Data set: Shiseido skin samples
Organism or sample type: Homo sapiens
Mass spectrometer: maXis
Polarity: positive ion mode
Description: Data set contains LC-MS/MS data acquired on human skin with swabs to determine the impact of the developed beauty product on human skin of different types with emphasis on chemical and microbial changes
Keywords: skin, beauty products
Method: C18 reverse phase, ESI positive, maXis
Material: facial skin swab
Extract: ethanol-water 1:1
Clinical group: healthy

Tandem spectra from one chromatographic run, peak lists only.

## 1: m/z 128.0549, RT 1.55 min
strong (>30%): 105.0376 114.0438

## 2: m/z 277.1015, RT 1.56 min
strong (>30%): 189.0416 216.9669 219.0536 237.0574 248.9403 259.9694 275.1028 277.1051
medium (5-30%): 167.0356 191.0564 194.9064 201.0692 216.9442 233.0085 233.1304 234.9454 235.0234 251.0817
weak (<5%): 114.0099

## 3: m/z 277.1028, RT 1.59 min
strong (>30%): 277.1047
medium (5-30%): 198.9333 207.0274 212.0849 216.1121 216.9476 216.9696 217.0359 219.0563 221.0310 230.9380 234.9555 248.9397 268.9507 275.1416
weak (<5%): 157.2053 169.9395 259.0731 259.7642 268.8395

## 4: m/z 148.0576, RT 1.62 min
strong (>30%): 105.0371 108.0396 111.9365 131.9719 133.0183 139.0510 148.0561

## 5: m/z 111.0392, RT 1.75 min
strong (>30%): 81.5182 87.5055 90.5269 99.5311 108.5366
medium (5-30%): 75.4783 98.5133 100.0907 100.2836

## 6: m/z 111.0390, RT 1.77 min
strong (>30%): 74.9765 83.0162 97.0272
medium (5-30%): 96.0076

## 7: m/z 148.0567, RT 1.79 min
strong (>30%): 84.9658 105.0384 117.0388 133.0192 139.0517
medium (5-30%): 108.0378 129.9801

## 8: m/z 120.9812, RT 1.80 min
strong (>30%): 84.9598 102.9701 120.9804
medium (5-30%): 97.0266 117.0399

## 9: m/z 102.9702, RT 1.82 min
strong (>30%): 84.9584 88.0214
medium (5-30%): 88.0693 97.0282 100.0311 102.9726

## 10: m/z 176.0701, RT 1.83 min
strong (>30%): 176.0687
medium (5-30%): 132.0471 140.9594 141.9567 154.0536 156.9823 157.9982 158.9710 159.9747
weak (<5%): 108.0469 133.9756 144.9615 145.0727

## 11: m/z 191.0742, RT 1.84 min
strong (>30%): 191.0768
medium (5-30%): 117.0713 135.1057 143.9975 147.0475 151.0942 156.9643 160.0634 162.0103 171.9596 187.0250
weak (<5%): 117.0302 180.7895

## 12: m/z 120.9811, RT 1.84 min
strong (>30%): 84.9599 102.9708 120.9821
medium (5-30%): 84.9983 97.0277

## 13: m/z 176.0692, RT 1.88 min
strong (>30%): 176.0701
medium (5-30%): 125.0021 154.0579 158.0048
weak (<5%): 97.9678 111.1423 119.0331 132.0444 139.9645 141.0529 145.0485 151.0851 156.9613 158.1344 158.9668 159.0133 159.9708 167.1452

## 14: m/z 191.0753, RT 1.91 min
strong (>30%): 160.0563 169.0637 191.0747
medium (5-30%): 113.0542 147.0462 154.9705 163.0301 174.9720 182.0679
weak (<5%): 189.2310

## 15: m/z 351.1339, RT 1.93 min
strong (>30%): 263.0854 351.1375
medium (5-30%): 151.0228 156.9733 160.1214 178.9956 204.0516 219.0499 237.0646 246.0519 276.8365 284.8364 296.8725 305.0878 307.1413 314.8778 322.1628 323.1423 330.9582 336.8913 337.8929 349.1686

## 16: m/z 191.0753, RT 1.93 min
strong (>30%): 191.0726
medium (5-30%): 130.0706 138.0427 143.9974 154.9382 160.0566 162.0040 162.9922 169.0737 169.9463 175.0253 175.0888 185.0016
weak (<5%): 161.1436

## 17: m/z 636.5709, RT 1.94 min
strong (>30%): 176.0675
medium (5-30%): 154.0539 159.0857 291.1019 295.1277 351.1259 352.9568 381.1577 438.2125 440.8223 467.9611 468.7748 484.9598 485.1661 486.7831 499.8249 500.1552 504.4601 504.9823 505.9694 542.4756 602.7656

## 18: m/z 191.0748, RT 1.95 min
strong (>30%): 138.0427 191.0778
medium (5-30%): 84.9587 139.0416 143.9966 160.0542 162.0031 166.9859 169.0620 179.0643 181.0351
weak (<5%): 126.0380 149.9386 173.1480

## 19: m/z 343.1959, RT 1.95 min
strong (>30%): 191.0610 343.1955
medium (5-30%): 101.0583 116.0717 119.0645 158.1398 165.1101 190.1143 207.1197 215.0950 221.1226 225.1269 237.1298 249.0950 267.1406 293.0681 307.1608 308.9029 309.1570 311.8851 336.0979 341.2723

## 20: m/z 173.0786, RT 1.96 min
strong (>30%): 173.0768
medium (5-30%): 128.1099 156.9796

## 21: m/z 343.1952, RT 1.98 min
strong (>30%): 181.1042 185.0893 207.1225 307.1375 343.1971
medium (5-30%): 101.0581 139.0367 157.0846 191.0568 192.0657 209.0647 227.0442 227.1999 245.0444 270.1665 272.1181 286.1105 325.1726 341.2700
weak (<5%): 300.2266

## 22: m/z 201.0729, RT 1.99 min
strong (>30%): 201.0746
medium (5-30%): 112.0861 155.9763 159.9683 183.0980 184.9785
weak (<5%): 161.8291

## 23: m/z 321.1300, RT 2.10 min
strong (>30%): 321.1306
medium (5-30%): 136.0757
weak (<5%): 92.0561 116.0718 121.0640 136.1537 140.0712 141.0868 158.1140 178.0638 183.0793 185.1461 197.1306 200.1318 219.0202 276.1646 277.0986 281.2449 289.9335 292.0914 304.1662 319.1330

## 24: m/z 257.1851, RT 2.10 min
strong (>30%): 257.1859
medium (5-30%): 158.1155
weak (<5%): 95.0847 101.0672 104.1128 149.1058 158.1567 161.0621 176.0712 188.0744 220.0592 221.0685 237.1300 238.9489 239.1581 240.1528 241.1422

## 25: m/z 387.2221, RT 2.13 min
strong (>30%): 101.0598 145.0849 387.2212
medium (5-30%): 119.0713 131.0672 133.0912 163.0985 207.1200 219.1214 225.1332 237.1344 251.1533 274.8978 281.1605 283.1910 293.1564 294.1386 313.1932 322.1408 325.1873 332.8667 378.7097

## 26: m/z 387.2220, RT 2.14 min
strong (>30%): 387.2228
medium (5-30%): 101.0631 107.0682 119.0719 133.0842 145.0873 152.1037 175.0988 189.1131 201.2054 207.1202 219.1200 221.1297 237.1347 244.1247 254.0297 290.8956 292.9027 294.1598 300.1709 325.1868 339.1124

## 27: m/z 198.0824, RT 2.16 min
strong (>30%): 198.0830
medium (5-30%): 176.0698
weak (<5%): 101.0601 110.0307 126.0453 127.0761 132.0412 137.9542 141.0521 145.0532 154.0573 156.9714 157.0817 174.9843 175.0242 176.9964 178.0643 181.0352 181.0529 189.0458 190.0551 193.0347

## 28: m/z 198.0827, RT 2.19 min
strong (>30%): 198.0826
medium (5-30%): 176.0688
weak (<5%): 119.0041 120.9804 139.0312 139.0495 141.0442 145.0543 154.0554 157.0192 163.0247 167.0666 169.0035 175.0289 175.0716 181.0416 187.0292 189.0443 193.0501

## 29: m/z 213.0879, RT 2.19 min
strong (>30%): 160.0561 167.0638 195.1236 213.0890
medium (5-30%): 132.0416 133.0874 145.0125 174.0892 175.0254 191.0947 192.9592 193.1862 197.1126

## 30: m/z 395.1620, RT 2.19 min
strong (>30%): 395.1653
medium (5-30%): 219.0591 263.0814 307.1042 351.1363 393.1740
weak (<5%): 139.0504 201.0442 207.0469 220.0566 233.0667 237.0634 241.1195 260.0945 263.1299 265.0752 349.1444 352.1406 352.1811 361.0747 376.0271 392.7159

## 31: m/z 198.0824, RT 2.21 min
strong (>30%): 198.0823
medium (5-30%): 154.0586 176.0696
weak (<5%): 98.9721 119.0043 123.0374 132.0414 141.0469 145.0542 156.9666 167.0621 174.9728 175.0266 175.0552 177.0704 178.0645 179.0685 180.1338 181.0852 181.1244 189.0430 193.0389

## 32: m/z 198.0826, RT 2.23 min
strong (>30%): 198.0831
medium (5-30%): 145.0524 154.0576 176.0708
weak (<5%): 123.0402 126.0420 132.0428 137.0570 146.0292 151.0364 151.1665 154.9926 167.0670 174.0010 174.9703 175.0330 180.0972 186.0719 187.0310 189.0336 190.0503 193.0435

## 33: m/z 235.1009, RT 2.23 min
strong (>30%): 235.1000
medium (5-30%): 204.0816 213.0871 219.0554
weak (<5%): 134.0415 145.0519 148.9924 151.0308 160.0538 161.0868 167.0698 182.0703 186.0571 189.0468 191.0741 193.0371 199.0839 207.0297 207.0480 209.0699 216.9431 217.1111

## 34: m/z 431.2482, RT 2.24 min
strong (>30%): 431.2499
medium (5-30%): 89.0606 101.0602 119.0723 133.0857 145.0854 151.1075 163.0954 207.1203 225.1261 393.8518 395.1595
weak (<5%): 107.0755 139.0524 157.1306 219.1182 226.1396 250.8683 271.9075 302.1355 318.1904 325.1718

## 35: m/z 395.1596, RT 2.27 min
strong (>30%): 395.1641
medium (5-30%): 130.0644 145.0063 181.1046 201.0695 230.1639 233.1635 235.1124 251.0986 253.1411 254.9139 255.0668 282.0416 306.0813 320.8983 331.0740 349.1717 353.0710 374.9188 377.3370 393.1669 393.2224

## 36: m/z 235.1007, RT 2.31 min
strong (>30%): 235.1026
medium (5-30%): 139.0533 160.0547 167.0656 172.0249 175.0240 182.0716 183.0857 201.0429 204.0829 212.9636 213.0846 214.0400 219.0565
weak (<5%): 87.0417 145.0746 173.0461

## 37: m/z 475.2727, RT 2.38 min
strong (>30%): 475.2752
medium (5-30%): 89.0613 101.0581 133.0879 145.0855 151.0963 163.0943 189.1119 195.1176 207.1210 219.1193 251.1496 313.1871 369.2196
weak (<5%): 164.0972 201.1107 225.1327 263.1522 300.8894 359.2128 403.0407 439.1829

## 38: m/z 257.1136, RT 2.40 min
strong (>30%): 257.1151
medium (5-30%): 160.0558 182.0692 189.0765 204.0827 226.0956
weak (<5%): 121.0067 145.0487 146.0410 153.0501 163.0276 164.0216 167.0667 169.0726 187.0314 207.0490 211.0947 216.9405 219.0510 235.1012 237.0964 239.1456

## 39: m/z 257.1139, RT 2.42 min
strong (>30%): 257.1143
medium (5-30%): 167.0638 182.0696 189.0753 204.0824 239.1464
weak (<5%): 99.0477 145.0535 154.0601 158.1350 160.0552 169.0643 176.0697 206.0844 207.0544 219.0570 226.0918 235.0995 237.0595 245.0807 248.1104 251.0741

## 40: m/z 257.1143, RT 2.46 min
strong (>30%): 99.0457 139.0467 151.0480 154.0578 166.0550 167.0625 176.0692 182.0737 189.0740 191.0559 207.0562 226.0933 239.1574
medium (5-30%): 151.9131 163.0308 184.2131 238.9478 239.2327 245.0743 252.9667

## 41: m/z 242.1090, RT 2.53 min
strong (>30%): 167.0651 242.1099
medium (5-30%): 145.0474 152.0569 161.0666 174.0730 175.1236 175.9364 176.0678 189.0786 220.0967
weak (<5%): 95.0834 120.0647 134.0913 163.0284 175.0265 175.1478 189.0396 189.0569 196.1240 219.0886

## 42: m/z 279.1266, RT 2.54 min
strong (>30%): 279.1263
medium (5-30%): 86.0972 167.0633 182.0714 189.0756 204.0824 226.0952
weak (<5%): 133.0847 145.0511 166.0887 176.0697 184.0757 189.0452 192.0526 211.0897 219.0523 224.8951 233.9013 237.0670 239.0811 257.1156 270.1276

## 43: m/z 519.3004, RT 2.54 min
strong (>30%): 519.3007
medium (5-30%): 89.0591 133.0851 189.1167 498.4850 507.5006 508.4974
weak (<5%): 145.0568 145.1141 171.1057 182.0627 196.1253 207.1232 251.1407 263.1423 307.1651 325.1850 339.1639 339.9642 471.0958 509.9879 516.9922

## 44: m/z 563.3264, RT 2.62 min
strong (>30%): 563.3293
medium (5-30%): 89.0595 101.0589 133.0848 145.0863 177.1105 189.1096 219.1187 221.1382 314.1873 358.4315 370.1574 413.2343 501.2897
weak (<5%): 99.0415 131.0713 195.1208 283.1282 320.1061 506.8110 520.9018 527.2368

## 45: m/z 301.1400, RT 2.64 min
strong (>30%): 301.1409
medium (5-30%): 176.0662 182.0694 189.0438 189.0757 204.0823 207.0523 207.1566 211.0887 213.0397 215.1227 226.0938 227.0988 228.0318 231.0628 233.0713 233.1102 241.0977 248.1067 249.0643 283.1720 292.1456

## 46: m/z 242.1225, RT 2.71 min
strong (>30%): 122.0550 133.0850 144.0702 181.0814 193.0637 212.9194 219.0887 219.1352 223.0289 235.1028
medium (5-30%): 107.0144

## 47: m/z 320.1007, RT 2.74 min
strong (>30%): 90.8674 107.0496 140.0458 144.1167 158.9968 159.0896 163.1158 177.0119 188.0945 195.9871 209.0744 216.9750 217.0579 219.0792 220.1064 225.9922 249.1104 275.0783 277.0897 304.2968 311.2533 320.1031

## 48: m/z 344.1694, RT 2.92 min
strong (>30%): 254.1389 344.1733
medium (5-30%): 115.0385 227.0334 255.1400 307.1411 326.1675
weak (<5%): 95.0942 114.0604 131.0541 133.0143 158.1422 163.0781 169.1242 187.0600 208.1321 211.0712 229.0380 254.0952 254.2259 305.0659 327.2014

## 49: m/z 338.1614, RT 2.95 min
strong (>30%): 111.0471 159.0980 170.0825 175.0527 197.0483 201.0877 230.0833 242.9400 283.1344 289.0023 316.1564 318.9086 336.0919 338.1587
medium (5-30%): 229.7878 258.9042

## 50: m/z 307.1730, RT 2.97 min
strong (>30%): 89.0587 133.0832 134.0952 144.0721 177.1099 210.1202 221.1407 239.1501 283.1760 305.1546
medium (5-30%): 90.0617 166.0922 188.1001 191.0778 211.0675 217.1068 237.1319 249.1456 251.0809 265.1579 290.9019 296.1206

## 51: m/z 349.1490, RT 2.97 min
strong (>30%): 326.1468
medium (5-30%): 150.1109 181.0384 189.0452 196.1344 197.0085 205.0443 219.0577 233.0713 237.0211 259.0931 262.9193 272.8765 273.1034 277.0930 295.1088 316.1664 326.6519 327.1489 328.4007 333.0179 347.1469

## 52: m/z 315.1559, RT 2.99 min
strong (>30%): 149.0627 315.1557
medium (5-30%): 89.0627 95.0911 110.0304 159.0894 196.9696 197.0090 204.8715 207.0483 218.0987 233.0755 236.8613 240.1114 251.0818 253.0902 277.0998 287.8993 293.1490 297.1436 303.1334 312.9327

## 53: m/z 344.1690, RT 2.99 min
strong (>30%): 254.1384 307.1427
medium (5-30%): 89.0627 114.0457 133.0873 137.0618 145.0496 151.0789 173.0457 191.0651 197.0633 209.0695 227.0321 255.1414 256.1427 270.0534 307.1859 311.0190 326.1587 326.2089 327.1732 344.1678

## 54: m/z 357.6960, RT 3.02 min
strong (>30%): 89.0663 156.0376 158.0828 195.0583 202.1030 209.1178 227.1741 228.1729 250.1535 340.1746 349.1867 349.6873
medium (5-30%): 128.1038 154.0749 199.2090 263.0904 279.9625 284.9876 295.0878 317.0726 318.0726 353.0957

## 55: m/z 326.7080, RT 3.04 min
strong (>30%): 89.0605 133.0854 177.1133
medium (5-30%): 124.0838 133.1410 155.0996 159.0996 188.1031 208.9510 212.0915 221.1378 231.0736 239.1499 240.0854 283.1733 288.0905 297.0944 304.0618 306.0976 309.1876 316.2542 318.1930

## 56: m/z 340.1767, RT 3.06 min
strong (>30%): 340.1767
medium (5-30%): 89.0613 115.0405 144.0761 169.0560 182.1131 189.0358 203.9216 206.9265 208.8989 213.1324 250.9385 277.0976 281.1662 283.1791 307.1140 307.1391 323.1924 325.1854 337.6679 338.1590 338.1958

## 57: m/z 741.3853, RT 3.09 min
strong (>30%): 741.3871
medium (5-30%): 177.1086 316.8381 343.1732 359.2043 432.2166 449.8296 464.7034 471.0409 603.2064 603.2427 604.1910 606.2018 610.2950 679.4127 680.2590 684.8639 696.2401 720.4294 737.4839
weak (<5%): 374.8264 674.5450

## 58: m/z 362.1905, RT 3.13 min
strong (>30%): 89.0606 133.0855 245.0675 362.1897
medium (5-30%): 95.0602 131.0689 135.1033 155.0962 157.0869 177.1101 191.0679 195.1208 199.1269 221.1386 227.0593 263.0769 265.1604 283.1726 284.1757 303.1109 319.1028 360.1863

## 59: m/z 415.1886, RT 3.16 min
strong (>30%): 392.1846 392.6868
medium (5-30%): 189.0461 207.0540 233.0687 251.0814 277.0952 348.1627 381.1954 381.7006 393.1886
weak (<5%): 225.0588 252.0877 278.1016 295.1121 303.1102 326.1450 370.1696 370.6764 382.1954 384.1951 409.1731

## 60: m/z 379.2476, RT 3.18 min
strong (>30%): 89.0612 133.0865 144.0773 177.1117 188.1056 283.1705 359.1813 362.2299 371.2298 373.2185
medium (5-30%): 161.0620 189.0433 210.1225 221.1410 233.0688 243.1500 251.0774 262.1256 309.2038 318.6731 321.1163 362.3058

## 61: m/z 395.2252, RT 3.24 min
strong (>30%): 89.0611 133.0854 177.1110
medium (5-30%): 131.0699 134.0902 144.0750 166.0994 178.1156 188.1096 199.1241 209.0733 210.1117 239.1545 243.0979 283.1736 309.1880 310.9007 314.8906 342.8843 357.2706 393.2109 395.2234

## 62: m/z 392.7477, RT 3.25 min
strong (>30%): 133.0858 177.1131 283.1787
medium (5-30%): 89.0602 89.0942 149.0220 155.0955 217.1390 219.1004 219.1178 234.1487 263.1561 291.0352 300.8803 327.1601 327.1951 327.2181 328.1377 349.4026 354.8835 384.2303 390.8842

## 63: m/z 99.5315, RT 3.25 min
strong (>30%): 78.9974
